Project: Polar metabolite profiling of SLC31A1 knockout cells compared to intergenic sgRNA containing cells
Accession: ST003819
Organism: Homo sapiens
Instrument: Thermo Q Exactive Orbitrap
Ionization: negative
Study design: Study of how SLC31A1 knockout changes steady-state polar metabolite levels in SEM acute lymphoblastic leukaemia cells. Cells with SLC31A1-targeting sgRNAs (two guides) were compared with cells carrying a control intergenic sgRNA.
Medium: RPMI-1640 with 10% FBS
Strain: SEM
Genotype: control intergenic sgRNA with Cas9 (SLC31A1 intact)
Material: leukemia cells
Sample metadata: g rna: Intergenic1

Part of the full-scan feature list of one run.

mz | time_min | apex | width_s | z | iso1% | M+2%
458.936 | 3.37 | 3.8e5 | 22 | - | - | -
480.891 | 3.37 | 3.8e5 | 20 | - | - | -
179.009 | 3.37 | 2.1e5 | 31 | - | - | -
185.987 | 3.37 | 1.8e5 | 15 | - | - | -
258.033 | 3.39 | 6.1e5 | 29 | - | - | -
273.061 | 3.39 | 3.8e5 | 23 | - | - | -
196.025 | 3.39 | 2.6e5 | 14 | - | - | -
276.044 | 3.39 | 2.5e5 | 15 | - | - | -
99.045 | 3.39 | 1.8e5 | 18 | - | - | -
120.009 | 3.41 | 1.5e6 | 45 | - | - | -
179.000 | 3.41 | 1.5e6 | 96 | - | - | -
462.899 | 3.41 | 7.7e5 | 45 | - | - | -
149.043 | 3.41 | 3.9e5 | 45 | - | - | -
73.029 | 3.41 | 2.1e5 | 11 | - | - | -
239.020 | 3.41 | 2.1e5 | 14 | - | - | -
195.004 | 3.43 | 2.2e6 | 102 | 1 | 14 | -
490.881 | 3.43 | 1.7e6 | 66 | 1 | 28 | 27
178.986 | 3.43 | 1.2e6 | 23 | - | - | -
135.056 | 3.43 | 1.2e6 | 24 | - | - | -
183.030 | 3.43 | 8.1e5 | 14 | - | - | -
83.014 | 3.43 | 4.9e5 | 13 | - | - | -
161.009 | 3.43 | 3.7e5 | 9 | - | - | -
96.960 | 3.43 | 2.8e5 | 11 | - | - | -
71.014 | 3.43 | 2.1e5 | 18 | - | - | -
204.981 | 3.43 | 1.7e5 | 10 | - | - | -
127.004 | 3.45 | 2.3e6 | 14 | 1 | 6 | -
275.041 | 3.45 | 2.2e6 | 16 | - | - | -
168.030 | 3.45 | 1.2e6 | 14 | - | - | -
365.975 | 3.45 | 9.9e5 | 28 | - | - | -
148.988 | 3.45 | 9.6e5 | 23 | - | - | -
584.908 | 3.45 | 9.3e5 | 9 | 1 | 34 | 31
151.998 | 3.45 | 6.0e5 | 101 | - | - | -
179.057 | 3.45 | 5.8e5 | 9 | - | - | -
348.981 | 3.45 | 4.3e5 | 11 | - | - | -
135.030 | 3.45 | 3.0e5 | 14 | - | - | -
920.827 | 3.45 | 2.8e5 | 17 | - | - | -
453.027 | 3.45 | 2.7e5 | 10 | - | - | -
169.984 | 3.45 | 2.3e5 | 9 | - | - | -
551.017 | 3.45 | 2.3e5 | 9 | - | - | -
96.977 | 3.45 | 1.9e5 | 17 | - | - | -
410.960 | 3.47 | 2.0e6 | 18 | - | - | -
179.992 | 3.47 | 1.2e6 | 94 | - | - | -
228.051 | 3.47 | 7.4e5 | 17 | - | - | -
221.022 | 3.47 | 4.7e5 | 98 | - | - | -
151.051 | 3.47 | 4.1e5 | 40 | - | - | -
170.001 | 3.47 | 2.3e5 | 11 | - | - | -
552.934 | 3.49 | 8.6e5 | 9 | - | - | -
392.986 | 3.49 | 7.4e5 | 22 | - | - | -
234.062 | 3.49 | 2.2e5 | 15 | - | - | -
153.067 | 3.51 | 1.2e6 | 17 | 1 | 14 | -
212.056 | 3.51 | 3.8e5 | 36 | - | - | -
125.995 | 3.51 | 2.6e5 | 15 | - | - | -
153.019 | 3.51 | 1.8e5 | 17 | - | - | -
121.041 | 3.53 | 1.4e6 | 15 | - | - | -
148.988 | 3.53 | 8.3e5 | 17 | - | - | -
243.051 | 3.53 | 5.1e5 | 37 | - | - | -
411.963 | 3.53 | 4.0e5 | 20 | - | - | -
908.841 | 3.53 | 3.6e5 | 18 | - | - | -
133.041 | 3.53 | 3.5e5 | 13 | - | - | -
94.006 | 3.53 | 2.6e5 | 16 | - | - | -
412.955 | 3.53 | 2.6e5 | 17 | - | - | -
142.051 | 3.53 | 2.4e5 | 22 | - | - | -
164.035 | 3.53 | 1.9e5 | 44 | - | - | -
285.062 | 3.54 | 2.4e5 | 24 | - | - | -
138.002 | 3.54 | 2.0e5 | 17 | - | - | -
163.982 | 3.54 | 2.0e5 | 6 | - | - | -
152.971 | 3.56 | 2.2e6 | 46 | - | - | -
123.056 | 3.56 | 1.4e6 | 18 | - | - | -
147.030 | 3.56 | 8.7e5 | 17 | - | - | -
231.051 | 3.56 | 4.6e5 | 14 | - | - | -
672.911 | 3.56 | 2.8e5 | 9 | - | - | -
209.009 | 3.58 | 1.2e6 | 13 | - | - | -
124.003 | 3.58 | 3.2e5 | 15 | - | - | -
886.859 | 3.60 | 1.5e6 | 25 | - | - | -
247.046 | 3.60 | 4.8e5 | 14 | - | - | -
167.035 | 3.60 | 3.9e5 | 7 | - | - | -
139.994 | 3.60 | 3.2e5 | 38 | - | - | -
111.056 | 3.62 | 1.1e6 | 10 | - | - | -
94.996 | 3.62 | 3.6e5 | 7 | - | - | -
166.014 | 3.62 | 2.0e5 | 45 | - | - | -
151.963 | 3.64 | 1.7e6 | 46 | - | - | -
128.964 | 3.64 | 1.1e6 | 9 | - | - | -
216.933 | 3.64 | 6.3e5 | 41 | - | - | -
151.993 | 3.64 | 5.3e5 | 82 | - | - | -
153.988 | 3.64 | 4.5e5 | 7 | - | - | -
165.031 | 3.64 | 3.0e5 | 18 | - | - | -
95.991 | 3.64 | 2.5e5 | 25 | - | - | -
224.057 | 3.64 | 2.2e5 | 10 | - | - | -
185.045 | 3.66 | 4.9e5 | 23 | - | - | -
327.029 | 3.66 | 3.4e5 | 19 | - | - | -
153.975 | 3.66 | 3.1e5 | 11 | - | - | -
165.989 | 3.66 | 3.0e5 | 18 | - | - | -
106.995 | 3.66 | 2.6e5 | 14 | - | - | -
89.027 | 3.66 | 1.9e5 | 68 | - | - | -
101.061 | 3.66 | 1.7e5 | 9 | - | - | -
154.968 | 3.68 | 4.3e5 | 19 | - | - | -
105.022 | 3.68 | 3.1e5 | 18 | - | - | -
180.992 | 3.68 | 2.9e5 | 13 | - | - | -
888.857 | 3.70 | 6.2e5 | 24 | 1 | 33 | -
136.040 | 3.70 | 5.6e5 | 14 | - | - | -
400.949 | 3.70 | 3.1e5 | 19 | - | - | -
148.947 | 3.70 | 2.9e5 | 16 | - | - | -
876.869 | 3.72 | 1.2e6 | 21 | 1 | 44 | -
165.997 | 3.72 | 8.4e5 | 100 | - | - | -
148.988 | 3.72 | 7.7e5 | 29 | - | - | -
152.984 | 3.72 | 6.6e5 | 23 | - | - | -
109.041 | 3.72 | 5.7e5 | 14 | - | - | -
106.041 | 3.72 | 5.6e5 | 7 | - | - | -
448.919 | 3.72 | 4.4e5 | 22 | - | - | -
299.041 | 3.72 | 3.8e5 | 10 | - | - | -
173.018 | 3.72 | 3.6e5 | 32 | - | - | -
183.971 | 3.72 | 2.7e5 | 6 | - | - | -
122.002 | 3.74 | 1.0e6 | 19 | - | - | -
166.051 | 3.74 | 1.0e6 | 14 | - | - | -
295.964 | 3.74 | 6.7e5 | 21 | - | - | -
127.976 | 3.74 | 4.9e5 | 17 | - | - | -
130.017 | 3.74 | 4.5e5 | 19 | - | - | -
106.996 | 3.74 | 4.3e5 | 11 | - | - | -
140.989 | 3.74 | 4.3e5 | 24 | - | - | -
414.920 | 3.74 | 4.2e5 | 42 | - | - | -
94.996 | 3.75 | 7.4e5 | 8 | - | - | -
179.003 | 3.75 | 4.5e5 | 19 | - | - | -
215.056 | 3.75 | 3.7e5 | 17 | - | - | -
195.030 | 3.75 | 3.6e5 | 9 | - | - | -
96.977 | 3.75 | 3.5e5 | 13 | - | - | -
125.012 | 3.75 | 3.4e5 | 19 | - | - | -
858.883 | 3.75 | 3.2e5 | 17 | - | - | -
187.025 | 3.75 | 3.0e5 | 16 | - | - | -
301.057 | 3.75 | 2.9e5 | 26 | - | - | -
426.976 | 3.77 | 1.5e6 | 24 | - | - | -
144.959 | 3.77 | 1.1e6 | 38 | - | - | -
199.948 | 3.77 | 7.2e5 | 24 | - | - | -
229.035 | 3.77 | 7.2e5 | 14 | - | - | -
153.988 | 3.77 | 6.4e5 | 11 | - | - | -
878.866 | 3.77 | 6.1e5 | 13 | - | - | -
148.989 | 3.77 | 5.4e5 | 9 | - | - | -
230.962 | 3.77 | 5.0e5 | 8 | - | - | -
124.012 | 3.77 | 4.8e5 | 17 | - | - | -
184.952 | 3.77 | 4.5e5 | 9 | - | - | -
226.072 | 3.77 | 3.3e5 | 11 | - | - | -
125.024 | 3.77 | 3.2e5 | 25 | - | - | -
194.006 | 3.77 | 3.1e5 | 21 | - | - | -
97.041 | 3.77 | 3.0e5 | 10 | - | - | -
184.062 | 3.79 | 1.4e6 | 13 | - | - | -
384.943 | 3.79 | 8.3e5 | 23 | - | - | -
129.019 | 3.79 | 4.1e5 | 13 | - | - | -
157.962 | 3.79 | 4.0e5 | 17 | - | - | -
526.861 | 3.79 | 3.8e5 | 9 | - | - | -
380.055 | 3.79 | 3.0e5 | 17 | - | - | -
169.062 | 3.79 | 2.6e5 | 14 | - | - | -
261.958 | 3.81 | 2.0e6 | 36 | - | - | -
127.971 | 3.81 | 1.1e6 | 34 | - | - | -
169.008 | 3.81 | 9.1e5 | 42 | - | - | -
118.030 | 3.81 | 5.6e5 | 25 | - | - | -
154.010 | 3.81 | 3.3e5 | 9 | - | - | -
200.956 | 3.83 | 1.9e6 | 33 | - | - | -
426.700 | 3.83 | 1.3e6 | 23 | - | - | -
185.960 | 3.83 | 1.3e6 | 36 | - | - | -
857.888 | 3.83 | 1.1e6 | 16 | - | - | -
121.983 | 3.83 | 1.1e6 | 6 | - | - | -
126.990 | 3.83 | 5.7e5 | 14 | - | - | -
108.995 | 3.83 | 5.7e5 | 10 | - | - | -
428.903 | 3.83 | 4.9e5 | 10 | - | - | -
81.976 | 3.83 | 3.7e5 | 19 | - | - | -
94.990 | 3.83 | 3.2e5 | 17 | - | - | -
152.939 | 3.83 | 3.1e5 | 11 | - | - | -
141.955 | 3.85 | 1.2e6 | 33 | - | - | -
106.736 | 3.85 | 1.1e6 | 30 | - | - | -
139.963 | 3.85 | 1.0e6 | 28 | - | - | -
156.966 | 3.85 | 8.6e5 | 30 | - | - | -
229.954 | 3.85 | 8.1e5 | 24 | - | - | -
293.952 | 3.85 | 7.2e5 | 19 | - | - | -
143.966 | 3.85 | 6.6e5 | 13 | - | - | -
116.964 | 3.85 | 6.2e5 | 11 | - | - | -
137.036 | 3.85 | 6.1e5 | 21 | - | - | -
139.981 | 3.85 | 4.4e5 | 15 | - | - | -
127.968 | 3.85 | 4.3e5 | 19 | - | - | -
285.025 | 3.85 | 3.6e5 | 10 | - | - | -
128.964 | 3.87 | 1.8e6 | 24 | - | - | -
230.947 | 3.87 | 1.4e6 | 36 | - | - | -
427.173 | 3.87 | 1.2e6 | 24 | - | - | -
426.708 | 3.87 | 1.0e6 | 19 | - | - | -
95.014 | 3.87 | 9.1e5 | 19 | - | - | -
94.996 | 3.87 | 6.9e5 | 10 | - | - | -
178.930 | 3.87 | 4.6e5 | 18 | - | - | -
150.998 | 3.87 | 4.5e5 | 21 | - | - | -
140.971 | 3.87 | 4.3e5 | 15 | - | - | -
194.987 | 3.87 | 3.9e5 | 17 | - | - | -
125.978 | 3.87 | 3.6e5 | 24 | - | - | -
83.991 | 3.89 | 5.8e5 | 17 | - | - | -
335.947 | 3.89 | 5.3e5 | 14 | - | - | -
185.009 | 3.89 | 4.9e5 | 14 | - | - | -
170.980 | 3.89 | 4.7e5 | 15 | - | - | -
71.014 | 3.89 | 4.7e5 | 9 | - | - | -
239.019 | 3.89 | 4.2e5 | 15 | - | - | -
95.980 | 3.89 | 3.2e5 | 8 | - | - | -
139.989 | 3.91 | 1.5e6 | 7 | - | - | -
113.960 | 3.91 | 1.1e6 | 31 | - | - | -
844.898 | 3.91 | 7.4e5 | 9 | - | - | -
109.983 | 3.91 | 5.4e5 | 14 | - | - | -
